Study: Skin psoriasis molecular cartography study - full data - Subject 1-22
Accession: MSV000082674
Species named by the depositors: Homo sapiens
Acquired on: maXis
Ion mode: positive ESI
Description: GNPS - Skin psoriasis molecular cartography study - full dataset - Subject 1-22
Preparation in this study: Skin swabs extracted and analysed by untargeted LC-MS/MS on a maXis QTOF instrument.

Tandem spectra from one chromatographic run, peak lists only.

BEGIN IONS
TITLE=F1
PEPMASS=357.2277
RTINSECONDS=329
76.090 24
92.904 27
105.074 27
109.102 19
111.081 20
125.093 29
125.959 28
135.116 30
153.195 26
155.103 33
157.085 28
175.094 29
179.134 32
189.171 25
199.067 27
199.129 21
213.126 28
216.044 28
217.193 27
257.024 25
265.176 27
277.217 22
294.184 22
294.259 25
295.191 20
297.209 23
303.268 25
305.255 26
313.134 21
321.242 21
323.161 26
323.219 35
337.183 42
339.165 20
346.179 27
357.225 100
END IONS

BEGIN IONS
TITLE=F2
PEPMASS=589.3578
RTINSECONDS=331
106.077 33
123.084 34
125.094 39
131.096 43
137.153 37
139.107 42
141.125 30
145.099 30
171.084 33
180.029 31
183.107 33
197.128 32
227.131 86
241.148 100
249.152 31
271.173 35
273.159 44
273.180 51
277.184 33
281.189 50
325.134 32
369.233 60
383.239 45
385.219 46
395.213 31
401.257 56
405.227 30
429.249 65
486.313 31
509.341 36
533.384 44
541.758 38
552.346 46
557.347 38
572.342 43
573.361 59
END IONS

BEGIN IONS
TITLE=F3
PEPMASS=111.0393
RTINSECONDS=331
87.003 100
97.028 73
99.018 47
109.039 63
END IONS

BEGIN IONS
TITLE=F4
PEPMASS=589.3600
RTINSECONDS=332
99.041 36
101.062 34
125.096 37
129.087 33
153.087 40
160.111 43
162.097 35
169.083 37
171.101 70
177.092 51
184.144 35
189.106 64
189.141 33
192.119 36
219.175 39
227.124 100
245.135 42
262.174 44
316.177 37
330.179 34
353.268 37
360.671 36
401.222 39
403.219 55
404.651 37
429.255 34
430.265 37
440.540 36
504.757 36
551.318 34
553.343 37
555.433 34
556.311 42
557.334 61
571.278 36
587.280 65
END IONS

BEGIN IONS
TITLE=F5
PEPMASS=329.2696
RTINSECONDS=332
95.050 65
95.085 49
105.037 54
119.088 70
139.075 42
139.115 53
143.085 43
147.115 89
149.060 100
149.132 50
151.110 44
153.096 47
155.109 42
175.107 60
181.154 36
194.125 36
195.032 44
195.136 54
210.193 46
213.117 53
231.028 49
235.201 39
237.218 46
241.147 41
247.167 47
255.233 39
265.212 39
267.161 49
269.114 63
273.111 49
275.241 43
277.213 46
279.136 54
311.262 54
312.220 45
327.252 36
END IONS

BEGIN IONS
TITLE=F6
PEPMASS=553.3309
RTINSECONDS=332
105.068 51
114.102 60
117.072 65
137.101 75
143.106 63
147.079 59
149.140 50
155.098 54
159.114 61
176.106 50
181.044 56
184.144 61
187.102 53
193.125 100
195.101 53
209.151 51
213.109 55
251.130 56
290.154 60
329.210 56
343.186 49
376.741 55
387.212 55
391.228 55
471.332 63
475.294 53
495.329 50
501.760 50
515.299 54
518.367 48
533.320 51
541.296 54
542.277 53
542.457 63
551.361 62
553.337 82
END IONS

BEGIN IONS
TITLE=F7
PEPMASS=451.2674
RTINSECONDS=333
127.082 59
140.064 40
147.118 36
151.074 29
159.099 35
161.094 32
185.043 31
190.160 29
199.137 36
205.143 40
217.156 36
223.060 37
245.175 36
252.180 29
263.161 73
264.162 38
265.183 28
278.138 33
279.153 28
295.190 29
319.203 29
323.179 32
332.208 29
333.252 36
337.111 30
338.109 34
353.201 43
359.257 32
392.160 29
405.223 29
408.246 31
414.192 30
419.273 29
449.249 34
449.280 77
451.267 100
END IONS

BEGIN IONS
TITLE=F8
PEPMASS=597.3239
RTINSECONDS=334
109.027 38
127.080 32
175.036 31
181.087 31
183.099 33
185.084 34
189.144 33
191.170 40
193.046 36
210.121 39
211.177 37
225.149 39
227.126 33
231.140 31
233.118 31
245.137 31
248.105 34
259.180 39
283.133 36
284.865 38
301.125 34
329.193 36
333.234 32
339.161 37
341.181 46
348.079 33
405.223 31
419.183 40
445.255 39
481.795 39
521.368 31
544.311 51
549.299 34
594.325 54
595.308 100
597.318 64
END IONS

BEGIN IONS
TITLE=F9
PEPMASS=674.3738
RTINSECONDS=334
101.062 73
107.103 61
109.104 66
113.095 58
163.076 68
163.109 61
168.113 61
185.019 60
189.122 65
213.109 58
222.114 56
227.124 100
233.124 62
245.140 52
249.153 53
263.196 50
285.184 54
286.093 65
299.090 52
299.155 54
311.164 56
315.146 61
341.211 53
359.178 51
363.156 50
370.248 53
433.307 56
467.211 57
469.250 69
471.185 51
471.323 53
477.294 51
595.787 54
634.316 56
636.411 51
672.457 55
END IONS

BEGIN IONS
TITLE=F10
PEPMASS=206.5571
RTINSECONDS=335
77.042 30
105.035 74
105.072 13
106.040 21
119.975 19
128.960 19
149.137 13
160.990 11
179.003 50
184.015 19
195.049 100
197.019 54
198.019 22
199.850 6
200.987 23
204.059 30
END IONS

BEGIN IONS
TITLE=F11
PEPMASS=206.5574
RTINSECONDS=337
105.035 100
105.068 15
106.036 16
150.125 11
156.137 9
160.988 15
171.116 12
179.004 30
181.098 26
195.047 56
197.015 37
204.054 57
END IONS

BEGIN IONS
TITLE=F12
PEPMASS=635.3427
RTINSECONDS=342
107.082 20
111.081 22
143.111 20
171.100 21
177.131 34
207.768 23
209.160 21
227.123 28
228.100 24
249.087 20
249.114 20
250.111 22
261.194 22
295.139 27
295.163 32
301.236 20
324.156 21
332.223 27
337.111 34
345.214 24
349.163 21
397.204 20
397.271 21
399.302 20
409.223 26
427.283 22
434.180 24
445.264 20
447.232 40
453.249 21
571.302 30
583.334 22
614.891 20
633.348 41
633.418 23
635.347 100
END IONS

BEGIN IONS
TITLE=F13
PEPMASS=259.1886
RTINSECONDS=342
99.079 80
124.079 45
135.086 62
177.126 71
189.114 100
225.147 92
242.176 80
243.170 83
257.212 94
259.193 79
END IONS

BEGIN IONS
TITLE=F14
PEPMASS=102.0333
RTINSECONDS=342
79.019 55
84.969 33
88.022 73
97.028 100
END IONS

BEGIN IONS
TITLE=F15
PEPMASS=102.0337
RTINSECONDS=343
88.024 44
90.528 62
97.027 33
97.487 10
99.533 100
END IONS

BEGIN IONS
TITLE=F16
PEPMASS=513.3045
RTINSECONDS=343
88.097 24
89.062 22
99.079 25
101.094 20
107.087 30
119.084 22
127.113 20
128.070 22
135.109 22
159.117 20
173.868 34
175.079 20
211.094 20
213.129 20
225.141 23
227.129 25
227.171 24
269.173 20
281.213 23
285.189 22
291.194 20
293.212 20
327.158 20
327.209 22
330.200 20
337.191 19
376.216 22
402.335 26
403.297 22
458.370 23
460.323 21
463.300 20
494.369 23
498.298 24
511.336 29
513.300 100
END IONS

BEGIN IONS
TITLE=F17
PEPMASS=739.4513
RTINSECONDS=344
111.050 33
123.080 34
153.094 24
169.073 33
180.080 27
181.124 27
183.158 32
215.023 25
218.127 28
221.084 24
245.077 32
258.150 28
261.142 29
266.097 27
277.144 26
285.154 27
305.158 25
323.222 35
325.202 27
351.221 28
375.288 30
411.234 46
419.224 26
449.304 30
494.338 29
499.448 29
519.341 27
561.236 26
621.378 25
639.399 25
687.456 27
723.424 29
724.394 29
737.391 57
737.479 44
739.451 100
END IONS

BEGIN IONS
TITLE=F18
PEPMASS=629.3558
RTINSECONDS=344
124.081 51
135.079 49
143.107 44
147.076 48
151.088 68
159.118 45
163.045 46
169.086 49
169.122 64
177.133 48
183.096 48
189.092 59
199.134 53
203.104 45
205.160 46
209.166 55
218.121 46
227.125 51
241.139 59
243.156 53
252.206 44
267.155 50
290.191 46
319.196 49
333.216 100
441.246 77
455.251 85
457.291 51
473.294 58
473.367 50
521.255 50
577.369 55
579.341 53
595.375 58
626.421 65
627.411 56
END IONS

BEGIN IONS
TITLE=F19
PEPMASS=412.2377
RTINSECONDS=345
91.050 47
107.088 71
119.088 56
140.069 59
147.064 44
149.096 48
151.110 53
169.119 42
173.116 52
174.989 45
175.149 53
193.118 55
201.052 42
224.208 62
235.845 100
276.958 45
278.217 57
279.133 72
281.243 66
286.737 60
289.172 44
295.146 49
299.183 58
313.137 46
331.227 48
349.215 57
351.127 66
351.224 61
354.682 65
369.189 54
375.269 56
394.222 48
394.269 60
395.278 54
397.275 67
412.238 85
END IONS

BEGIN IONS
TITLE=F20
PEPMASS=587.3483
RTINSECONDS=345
132.113 32
148.093 34
169.119 36
193.043 40
194.075 37
209.088 34
209.114 32
215.144 34
217.121 33
227.125 100
228.130 33
234.193 31
237.175 32
245.140 32
313.222 31
319.220 32
327.204 33
365.227 45
369.212 34
377.231 33
378.077 36
383.216 44
387.236 65
401.211 37
425.946 36
431.276 43
491.231 35
508.220 34
535.373 36
538.335 34
549.330 37
551.318 59
555.339 36
555.419 42
569.329 38
587.352 41
END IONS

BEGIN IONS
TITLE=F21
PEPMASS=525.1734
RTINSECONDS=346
95.087 7
99.047 6
101.062 9
121.072 7
123.084 8
123.113 6
125.095 7
137.100 6
161.132 7
163.121 9
165.131 8
167.106 6
183.144 8
184.079 6
187.088 8
208.120 7
209.134 8
227.170 8
241.147 9
249.190 6
262.996 6
279.203 9
313.201 6
337.680 7
370.217 7
381.226 8
391.255 6
393.228 7
396.831 8
425.266 6
427.749 6
437.237 6
466.274 6
491.354 6
506.362 6
525.173 100
END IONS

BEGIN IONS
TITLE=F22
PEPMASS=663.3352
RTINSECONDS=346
121.100 14
123.115 11
125.091 10
127.109 10
142.078 11
147.117 10
154.092 12
161.192 11
163.076 11
164.080 12
184.076 14
201.125 11
219.088 14
235.155 10
245.144 12
281.079 11
299.166 11
334.204 11
338.232 12
379.218 12
383.181 12
383.220 11
400.240 11
415.232 11
417.175 13
445.259 11
451.270 15
475.235 22
598.315 11
625.380 12
627.385 20
643.421 17
644.424 11
645.465 11
661.399 34
663.334 100
END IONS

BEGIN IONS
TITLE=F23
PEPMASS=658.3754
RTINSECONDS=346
109.102 51
123.082 55
159.115 45
163.121 45
171.104 45
189.092 52
189.125 45
195.112 52
209.120 45
215.143 45
227.128 72
228.136 50
229.104 47
239.095 53
245.150 100
252.145 44
277.157 55
305.220 52
311.202 47
330.735 64
374.214 54
397.225 80
415.233 95
416.239 70
453.246 70
457.384 45
482.245 62
492.174 65
513.315 45
523.240 52
591.358 55
598.351 48
623.350 77
641.352 45
642.378 51
658.382 94
END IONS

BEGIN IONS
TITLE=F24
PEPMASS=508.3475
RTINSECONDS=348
95.089 24
109.101 27
110.103 33
137.071 31
137.132 25
142.080 39
155.110 30
161.107 24
187.134 28
191.139 25
227.128 59
239.138 26
245.059 24
247.167 30
249.146 24
252.139 25
258.141 27
279.183 28
287.158 33
299.114 26
303.240 26
318.156 27
324.148 33
379.296 24
399.237 100
400.240 32
446.254 24
469.338 34
471.341 33
472.230 29
473.298 26
477.320 26
483.179 25
492.757 35
505.300 28
506.314 28
END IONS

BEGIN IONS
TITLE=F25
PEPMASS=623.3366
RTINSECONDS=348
83.056 7
95.064 6
131.086 6
133.102 8
147.117 7
156.873 7
175.149 6
179.083 7
218.144 6
221.129 6
221.158 6
227.133 6
235.141 7
241.206 6
249.155 7
263.231 6
278.172 6
287.131 8
299.204 6
327.198 7
338.234 8
365.226 6
405.171 7
409.250 7
415.236 9
425.134 6
427.256 7
435.232 13
437.213 10
464.280 6
517.286 11
588.357 6
603.397 6
621.350 8
621.383 11
623.340 100
END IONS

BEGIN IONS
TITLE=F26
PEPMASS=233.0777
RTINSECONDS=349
111.050 34
151.074 16
155.078 37
169.942 27
178.135 33
190.977 14
197.117 14
201.094 27
211.137 33
219.085 21
233.081 100
END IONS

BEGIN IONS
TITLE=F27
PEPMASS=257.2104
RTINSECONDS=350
97.100 27
109.100 26
111.115 27
117.088 33
123.135 31
125.093 34
135.118 31
137.132 58
141.042 11
151.110 20
163.070 35
163.086 29
193.197 31
202.161 29
203.181 32
204.183 40
211.203 100
213.088 20
219.205 26
220.213 28
221.192 52
225.039 24
237.224 24
239.126 18
239.194 30
240.200 33
257.213 61
END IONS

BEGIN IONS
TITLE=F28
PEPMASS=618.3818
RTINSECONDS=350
93.074 60
95.085 59
102.063 62
115.072 63
159.077 57
159.119 57
198.140 83
209.114 69
229.161 59
234.084 84
255.169 61
261.274 59
264.077 62
279.226 61
287.155 61
293.182 86
317.242 66
331.209 62
333.202 63
335.284 59
355.210 60
365.186 68
376.193 64
387.226 64
399.219 60
415.227 66
427.281 100
469.267 60
476.265 66
481.067 61
485.288 61
563.398 65
583.361 59
599.417 70
601.376 59
615.431 65
END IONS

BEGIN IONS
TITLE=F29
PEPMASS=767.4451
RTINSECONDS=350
85.074 49
93.072 50
123.116 47
125.100 56
141.061 45
197.097 54
199.134 63
203.135 44
209.082 48
228.134 49
239.166 49
255.150 49
271.088 49
338.206 43
363.239 43
365.239 53
372.662 50
373.238 47
401.250 51
407.283 48
423.116 50
423.194 44
501.159 47
503.268 53
512.342 48
579.326 49
595.306 52
597.559 47
608.318 49
622.218 45
635.348 47
677.340 50
697.474 43
747.513 50
749.484 48
765.431 100
END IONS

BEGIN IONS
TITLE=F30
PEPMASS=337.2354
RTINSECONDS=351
109.066 51
137.094 68
151.096 59
151.118 61
160.074 57
169.099 32
171.118 65
175.147 80
179.107 93
189.119 70
193.115 30
199.064 52
214.100 68
222.942 57
247.195 19
253.052 46
261.296 29
263.122 65
285.066 65
285.100 80
291.188 45
291.211 71
295.098 70
296.216 68
301.174 52
301.982 68
306.211 100
313.226 58
318.171 100
321.263 22
335.095 39
335.215 94
END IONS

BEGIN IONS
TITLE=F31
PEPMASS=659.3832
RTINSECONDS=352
99.046 61
127.116 63
133.102 68
136.077 62
139.114 74
143.106 98
159.084 64
163.114 81
167.101 71
170.114 64
172.124 73
173.082 63
177.090 76
185.092 62
199.112 67
225.164 100
257.150 77
261.046 62
263.160 63
281.191 73
291.201 82
297.216 69
307.217 71
337.191 62
344.269 70
375.195 62
408.222 66
413.218 63
421.352 66
435.199 64
454.277 64
550.334 84
641.386 79
642.415 68
643.409 68
659.376 86
END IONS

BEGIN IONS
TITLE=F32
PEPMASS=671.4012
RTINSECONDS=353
133.086 37
133.104 42
147.120 35
152.156 36
161.091 46
223.102 41
225.151 45
233.163 35
239.154 36
243.145 35
245.148 44
263.163 36
265.225 44
283.153 52
283.210 38
293.056 35
299.290 46
325.270 41
334.203 38
339.221 36
361.132 36
397.235 35
431.260 45
433.331 38
439.364 36
450.257 38
453.346 48
475.337 38
524.209 38
599.047 47
633.365 35
637.366 36
644.223 42
669.393 35
669.403 42
671.403 100
END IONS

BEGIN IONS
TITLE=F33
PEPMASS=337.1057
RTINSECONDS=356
139.038 25
151.096 24
161.091 16
177.051 25
177.168 19
235.134 23
267.158 28
276.139 10
283.163 19
291.167 21
293.203 16
299.142 21
313.993 16
317.373 14
319.213 23
319.267 26
325.216 25
337.105 100
END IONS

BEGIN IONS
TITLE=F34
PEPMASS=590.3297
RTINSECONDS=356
109.097 58
115.042 58
119.086 50
152.121 49
153.087 59
160.119 50
165.131 62
171.103 71
175.102 52
177.107 61
193.126 56
203.131 53
227.126 90
228.130 50
245.150 50
245.258 51
267.194 54
275.118 49
281.186 52
311.686 56
313.279 79
314.276 98
321.199 52
329.269 52
345.222 62
353.250 52
355.207 49
401.225 100
431.264 58
440.716 54
486.287 51
506.340 74
558.300 53
571.347 95
586.401 76
588.360 83
END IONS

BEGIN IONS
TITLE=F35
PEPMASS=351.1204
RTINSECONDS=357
100.065 8
162.140 8
187.129 1
205.123 9
215.023 7
218.147 8
227.105 12
237.224 13
245.068 5
249.058 9
267.028 8
269.177 10
285.077 3
290.113 10
291.191 6
292.227 7
314.243 9
317.118 8
317.210 13
323.226 6
329.208 6
333.194 7
339.147 12
347.923 5
349.211 12
351.123 100
END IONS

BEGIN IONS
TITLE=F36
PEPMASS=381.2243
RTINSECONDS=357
114.089 11
127.122 14
209.042 8
219.106 12
223.144 11
226.117 10
227.138 9
234.105 19
234.169 13
238.134 6
239.883 7
260.122 16
265.173 13
277.139 25
287.165 15
323.158 15
337.158 10
340.965 6
343.709 19
347.215 9
347.271 12
353.156 11
356.883 3
361.896 4
362.282 17
363.246 10
364.305 12
365.228 14
378.008 11
379.249 13
381.228 100
END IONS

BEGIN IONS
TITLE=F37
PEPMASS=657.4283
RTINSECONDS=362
109.064 54
143.110 100
179.107 65
207.104 63
227.123 89
235.136 56
241.163 63
253.141 58
274.196 55
275.149 63
291.215 95
295.136 71
307.210 74
319.122 59
328.198 55
331.196 67
335.201 67
369.155 58
371.228 58
389.339 56
431.285 62
431.318 61
433.277 56
453.299 58
469.347 55
485.319 84
523.808 93
546.414 67
606.414 59
611.337 57
623.307 70
623.474 54
639.348 63
641.469 66
655.420 61
657.435 71
END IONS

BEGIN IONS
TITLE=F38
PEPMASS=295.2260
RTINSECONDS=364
76.920 6
101.060 32
107.051 59
109.097 42
115.057 67
135.116 39
162.951 53
163.109 53
193.126 41
211.128 100
220.213 36
221.120 50
225.057 59
238.079 52
243.210 48
245.140 34
250.145 54
252.231 29
259.202 52
260.198 45
277.121 34
277.174 36
277.223 60
278.210 49
279.907 12
285.160 57
END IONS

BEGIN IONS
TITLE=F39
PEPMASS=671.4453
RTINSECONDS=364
104.106 9
109.099 11
161.157 11
167.111 11
174.138 9
175.126 10
199.078 10
205.122 10
213.126 16
217.156 9
221.126 9
223.114 9
224.172 11
275.162 9
275.198 10
278.157 10
283.213 11
327.104 11
331.183 10
369.250 10
385.186 10
385.219 10
415.239 11
423.251 9
448.344 11
479.267 10
511.341 13
513.337 12
523.326 12
541.337 11
627.311 9
653.530 10
655.422 10
669.368 11
669.838 12
671.451 100
END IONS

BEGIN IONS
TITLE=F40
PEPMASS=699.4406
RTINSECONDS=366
125.100 20
135.081 14
155.142 15
221.158 13
227.123 12
227.155 12
233.160 11
242.139 11
253.166 11
275.167 12
283.170 14
289.118 11
293.220 11
322.140 12
327.126 14
348.246 11
385.206 12
385.229 13
389.213 11
395.166 13
395.288 15
429.248 14
437.296 14
473.332 16
495.262 12
511.340 18
522.240 13
542.749 12
586.348 11
595.365 12
680.463 13
683.400 11
697.372 15
697.430 14
697.925 12
699.443 100
END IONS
